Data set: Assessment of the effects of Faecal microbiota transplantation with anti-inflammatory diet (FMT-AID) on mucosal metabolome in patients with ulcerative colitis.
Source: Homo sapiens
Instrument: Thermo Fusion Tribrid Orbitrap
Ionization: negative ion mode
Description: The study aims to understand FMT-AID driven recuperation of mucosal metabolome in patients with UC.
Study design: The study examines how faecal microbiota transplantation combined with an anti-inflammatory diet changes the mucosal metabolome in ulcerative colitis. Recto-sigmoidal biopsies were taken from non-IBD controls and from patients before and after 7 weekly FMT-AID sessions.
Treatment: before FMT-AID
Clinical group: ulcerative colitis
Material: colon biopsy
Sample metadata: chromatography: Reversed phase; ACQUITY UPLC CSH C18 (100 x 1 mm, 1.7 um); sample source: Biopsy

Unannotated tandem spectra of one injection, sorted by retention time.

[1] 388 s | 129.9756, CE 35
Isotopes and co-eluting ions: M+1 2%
• 61.9881 → 100
• 88.0401 → 4
• 100.9333 → 2

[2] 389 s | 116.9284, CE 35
• 71.0500 → 2
• 73.0292 → 7
• 99.9255 → 100
• 116.9282 → 80

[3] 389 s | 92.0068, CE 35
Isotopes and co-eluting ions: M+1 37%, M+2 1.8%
• 58.9914 → 100
• 70.3249 → 77
• 77.3999 → 83
• 85.5591 → 83

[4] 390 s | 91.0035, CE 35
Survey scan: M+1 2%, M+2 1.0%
• 56.0088 → 100
• 64.7963 → 85
• 65.1731 → 90
• 68.3836 → 92
• 79.5420 → 91

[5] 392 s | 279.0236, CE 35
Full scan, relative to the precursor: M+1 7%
• 68.0119 → 5
• 82.0449 → 5
• 107.0373 → 37
• 149.9583 → 6
• 149.9662 → 8
• 149.9743 → 8
• 149.9835 → 8
• 149.9912 → 12
• 149.9998 → 8
• 150.0078 → 5
• 150.0557 → 97
• 158.9280 → 4
• 194.0456 → 100

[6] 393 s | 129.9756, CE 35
• 61.9881 → 100
• 88.0401 → 5

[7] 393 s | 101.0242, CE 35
• 70.9862 → 81
• 76.9995 → 83
• 83.9306 → 100
• 85.9248 → 95

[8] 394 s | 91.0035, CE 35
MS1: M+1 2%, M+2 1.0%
• 55.9900 → 88
• 57.9051 → 100
• 60.0692 → 89
• 69.8055 → 83
• 73.4236 → 89

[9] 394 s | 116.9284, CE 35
• 73.0292 → 7
• 99.9255 → 100
• 116.9282 → 86

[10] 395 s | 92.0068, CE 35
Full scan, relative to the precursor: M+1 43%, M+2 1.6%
• 51.2314 → 84
• 56.6538 → 100
• 61.7477 → 86
• 77.2908 → 84

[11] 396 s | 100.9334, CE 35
• 57.0343 → 50
• 83.9306 → 42
• 100.9333 → 100

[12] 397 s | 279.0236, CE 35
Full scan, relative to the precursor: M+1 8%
• 54.9016 → 4
• 61.0604 → 4
• 61.9882 → 6
• 104.8715 → 5
• 107.0374 → 40
• 138.0858 → 4
• 150.0557 → 98
• 155.0975 → 4
• 194.0457 → 100
• 195.1565 → 4

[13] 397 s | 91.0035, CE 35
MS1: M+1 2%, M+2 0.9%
• 50.3477 → 97
• 54.1024 → 100
• 54.3698 → 97
• 85.1358 → 89

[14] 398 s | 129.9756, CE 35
• 61.9881 → 100
• 88.0401 → 3
• 100.9333 → 3

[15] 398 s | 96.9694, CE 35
• 78.9587 → 87
• 79.9571 → 100
• 81.8792 → 2

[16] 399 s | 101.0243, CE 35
• 57.0343 → 70
• 83.9305 → 100

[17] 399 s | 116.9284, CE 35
• 71.0500 → 2
• 73.0292 → 7
• 99.9255 → 100
• 100.9257 → 2
• 116.9282 → 86

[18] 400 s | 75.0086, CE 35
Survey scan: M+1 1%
• 52.0644 → 6
• 75.0084 → 100

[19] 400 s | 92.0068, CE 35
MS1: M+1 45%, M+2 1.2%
• 65.7086 → 87
• 70.3431 → 100
• 89.3995 → 92

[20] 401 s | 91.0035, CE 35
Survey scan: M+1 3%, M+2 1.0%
• 62.7870 → 82
• 72.1866 → 89
• 86.4857 → 100

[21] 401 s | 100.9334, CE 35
• 83.9308 → 44
• 96.8747 → 38
• 100.9334 → 100

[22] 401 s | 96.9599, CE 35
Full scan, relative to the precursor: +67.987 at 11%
• 56.3507 → 1
• 57.3683 → 1
• 61.6552 → 1
• 72.5811 → 1
• 78.9588 → 39
• 79.9571 → 46
• 96.9598 → 100

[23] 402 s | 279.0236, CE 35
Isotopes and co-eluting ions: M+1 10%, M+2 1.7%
• 59.0451 → 4
• 60.0093 → 3
• 61.9862 → 3
• 61.9880 → 4
• 107.0374 → 46
• 108.0452 → 5
• 150.0558 → 100
• 194.0457 → 96
• 263.8375 → 4

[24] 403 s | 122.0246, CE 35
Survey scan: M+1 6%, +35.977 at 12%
• 61.9881 → 65
• 66.0347 → 35
• 92.0265 → 56
• 94.0295 → 100
• 122.0245 → 82

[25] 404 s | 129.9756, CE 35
• 61.9881 → 100
• 88.0401 → 4
• 100.9334 → 4

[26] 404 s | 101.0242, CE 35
• 53.9508 → 38
• 59.0135 → 42
• 83.9307 → 100

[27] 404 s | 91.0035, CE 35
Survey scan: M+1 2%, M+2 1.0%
• 51.3010 → 92
• 53.7568 → 79
• 57.2274 → 100
• 60.2108 → 89
• 63.7680 → 82
• 64.6770 → 70
• 68.0926 → 88

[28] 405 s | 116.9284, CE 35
• 71.0500 → 3
• 73.0292 → 6
• 99.9255 → 100
• 116.9282 → 89

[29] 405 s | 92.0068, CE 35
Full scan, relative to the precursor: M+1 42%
• 50.7421 → 86
• 56.5964 → 77
• 57.2622 → 93
• 71.1631 → 96
• 73.8537 → 82
• 75.4126 → 100

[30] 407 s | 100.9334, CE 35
• 57.0342 → 37
• 63.9893 → 28
• 83.9307 → 50
• 85.9398 → 32
• 87.0003 → 30
• 100.9334 → 100

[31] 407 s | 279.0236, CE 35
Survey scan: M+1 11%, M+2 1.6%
• 107.0373 → 42
• 108.0451 → 8
• 150.0557 → 100
• 194.0456 → 91
• 207.0431 → 3
• 219.1118 → 3

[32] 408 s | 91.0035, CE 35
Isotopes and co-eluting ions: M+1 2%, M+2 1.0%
• 79.0968 → 87
• 79.6089 → 95
• 82.7462 → 96
• 84.1180 → 93
• 88.6403 → 100

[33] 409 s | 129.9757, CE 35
• 61.9881 → 100
• 88.0402 → 5
• 100.9333 → 2

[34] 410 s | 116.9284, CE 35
• 71.0499 → 2
• 73.0292 → 7
• 99.9255 → 100
• 100.9257 → 3
• 116.9282 → 84

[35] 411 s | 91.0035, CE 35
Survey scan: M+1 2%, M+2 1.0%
• 52.5162 → 94
• 56.8543 → 86
• 62.1978 → 86
• 68.3121 → 95
• 79.2460 → 93
• 80.6510 → 100

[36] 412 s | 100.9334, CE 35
• 50.2102 → 26
• 50.2795 → 29
• 50.5695 → 28
• 66.5718 → 31
• 74.6444 → 32
• 82.5515 → 29
• 82.8474 → 26
• 83.9306 → 47
• 94.2237 → 30
• 97.2237 → 30
• 100.9333 → 100

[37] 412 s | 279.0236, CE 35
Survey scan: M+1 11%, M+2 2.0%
• 65.9784 → 5
• 107.0373 → 43
• 108.0453 → 8
• 150.0557 → 99
• 194.0456 → 100

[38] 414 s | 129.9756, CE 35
• 61.9881 → 100
• 88.0401 → 7
• 98.9388 → 2
• 100.9332 → 3

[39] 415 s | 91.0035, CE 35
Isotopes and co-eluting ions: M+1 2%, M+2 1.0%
• 55.3576 → 98
• 56.5340 → 90
• 57.9057 → 94
• 66.4447 → 100
• 66.6646 → 91
• 66.7152 → 77
• 77.4687 → 84

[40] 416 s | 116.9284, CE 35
• 71.0499 → 4
• 73.0292 → 9
• 99.9255 → 100
• 116.9282 → 88

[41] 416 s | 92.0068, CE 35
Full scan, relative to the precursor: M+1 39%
• 55.2781 → 100
• 61.6465 → 98
• 85.4406 → 95

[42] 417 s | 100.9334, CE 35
• 83.9304 → 26
• 86.9237 → 24
• 92.0972 → 28
• 94.9952 → 24
• 100.9333 → 100

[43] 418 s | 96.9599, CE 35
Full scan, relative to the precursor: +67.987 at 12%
• 62.9996 → 1
• 78.9587 → 33
• 79.9571 → 39
• 96.9598 → 100

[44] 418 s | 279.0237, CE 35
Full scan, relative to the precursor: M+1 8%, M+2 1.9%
• 61.9880 → 4
• 84.9976 → 4
• 107.0373 → 43
• 108.0452 → 5
• 150.0557 → 100
• 194.0456 → 93
• 196.0068 → 4
• 252.8250 → 5

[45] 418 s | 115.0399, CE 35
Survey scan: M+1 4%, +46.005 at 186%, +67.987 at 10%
• 59.0137 → 15
• 82.0306 → 12
• 97.9311 → 100
• 107.9558 → 12
• 115.0397 → 13

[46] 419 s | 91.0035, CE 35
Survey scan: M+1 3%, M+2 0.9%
• 58.4990 → 97
• 67.4449 → 94
• 73.8670 → 90
• 74.4893 → 100

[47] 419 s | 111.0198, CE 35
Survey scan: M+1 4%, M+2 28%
• 79.9572 → 34
• 111.0197 → 100

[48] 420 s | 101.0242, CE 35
• 83.9307 → 84
• 101.0242 → 100

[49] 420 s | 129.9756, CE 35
• 61.9881 → 100
• 88.0402 → 4
• 100.9334 → 3

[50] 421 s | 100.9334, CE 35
• 52.8572 → 27
• 53.1517 → 25
• 58.5562 → 32
• 85.9384 → 31
• 100.9333 → 100

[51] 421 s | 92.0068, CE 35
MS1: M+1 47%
• 52.2305 → 100
• 57.5942 → 84
• 59.4375 → 88
• 60.4824 → 77
• 62.3723 → 84
• 65.8518 → 86
• 66.7284 → 82
• 71.9278 → 85
• 89.0008 → 96

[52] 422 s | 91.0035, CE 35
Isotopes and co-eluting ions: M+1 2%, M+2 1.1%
• 64.1494 → 100
• 77.4962 → 92

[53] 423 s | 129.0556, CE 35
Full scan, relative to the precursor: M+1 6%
• 61.9882 → 23
• 64.0661 → 6
• 70.9260 → 6
• 76.9212 → 6
• 85.0292 → 14
• 97.9311 → 11
• 98.9389 → 100
• 129.0552 → 9

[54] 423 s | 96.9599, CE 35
• 50.1643 → 1
• 62.4011 → 1
• 63.2061 → 1
• 78.9587 → 41
• 79.9570 → 46
• 80.7339 → 1
• 81.7480 → 2
• 90.3265 → 1
• 96.9598 → 100

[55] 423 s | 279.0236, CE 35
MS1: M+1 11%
• 56.9536 → 4
• 59.9146 → 4
• 69.9346 → 5
• 107.0374 → 37
• 118.8343 → 4
• 150.0557 → 100
• 150.1239 → 5
• 156.0086 → 5
• 194.0456 → 93
• 254.8595 → 6
• 261.2845 → 5

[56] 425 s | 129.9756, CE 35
• 61.9881 → 100
• 88.0401 → 4
• 100.9333 → 2

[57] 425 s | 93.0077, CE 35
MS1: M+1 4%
• 54.7386 → 100
• 57.7902 → 77
• 59.1797 → 87
• 66.3452 → 78

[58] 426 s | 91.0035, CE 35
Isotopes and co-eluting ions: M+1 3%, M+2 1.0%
• 51.6476 → 96
• 61.2104 → 88
• 67.0001 → 92
• 72.9492 → 100
• 83.8630 → 100

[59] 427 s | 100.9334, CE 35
• 52.9011 → 34
• 78.9368 → 42
• 83.9306 → 46
• 100.9334 → 100

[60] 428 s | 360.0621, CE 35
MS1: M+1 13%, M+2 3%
• 61.9881 → 100
• 173.5414 → 3

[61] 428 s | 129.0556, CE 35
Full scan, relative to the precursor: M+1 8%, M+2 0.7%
• 58.0775 → 6
• 61.9881 → 16
• 68.8872 → 5
• 97.9310 → 11
• 98.9389 → 100
• 114.8699 → 7
• 129.0556 → 13

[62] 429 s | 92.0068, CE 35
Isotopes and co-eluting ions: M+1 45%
• 50.4117 → 89
• 54.4104 → 87
• 58.0599 → 100
• 58.6533 → 89
• 65.6711 → 82
• 76.2528 → 79

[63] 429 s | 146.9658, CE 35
• 61.9881 → 100
• 102.9315 → 5

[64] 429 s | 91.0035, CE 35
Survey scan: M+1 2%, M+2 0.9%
• 59.6218 → 90
• 63.7948 → 85
• 69.5356 → 100
• 72.3076 → 91
• 73.7954 → 92

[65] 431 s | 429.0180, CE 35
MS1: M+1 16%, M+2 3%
• 100.9333 → 100
• 130.9439 → 39
• 131.0709 → 10
• 149.9824 → 4

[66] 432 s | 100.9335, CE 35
• 50.0026 → 20
• 81.9218 → 21
• 83.9305 → 50
• 100.9334 → 100

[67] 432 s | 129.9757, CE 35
• 61.9881 → 100
• 88.0401 → 3
• 100.9334 → 4

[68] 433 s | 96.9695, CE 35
• 50.2353 → 3
• 51.1380 → 2
• 63.6465 → 3
• 78.9587 → 83
• 79.9571 → 100
• 83.3160 → 3

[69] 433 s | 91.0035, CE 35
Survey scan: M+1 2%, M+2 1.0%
• 51.3850 → 83
• 56.1384 → 95
• 62.6811 → 85
• 65.6490 → 86
• 71.9512 → 95
• 73.3050 → 82
• 75.3619 → 86
• 81.8666 → 89
• 83.4987 → 100
• 87.1055 → 93

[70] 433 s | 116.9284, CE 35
• 71.0500 → 2
• 73.0292 → 8
• 99.9255 → 100
• 100.9257 → 3
• 116.9282 → 87

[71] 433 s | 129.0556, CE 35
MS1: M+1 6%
• 58.9492 → 6
• 61.9881 → 19
• 85.0292 → 11
• 98.9389 → 100
• 129.0555 → 10

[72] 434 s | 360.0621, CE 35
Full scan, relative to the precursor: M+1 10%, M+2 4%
• 61.9881 → 100

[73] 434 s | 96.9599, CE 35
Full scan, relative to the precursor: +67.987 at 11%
• 57.2903 → 1
• 65.6852 → 1
• 70.6262 → 1
• 78.9587 → 37
• 79.9571 → 44
• 85.5283 → 1
• 91.3105 → 1
• 96.9598 → 100

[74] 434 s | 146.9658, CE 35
• 61.9881 → 100
• 102.9318 → 3
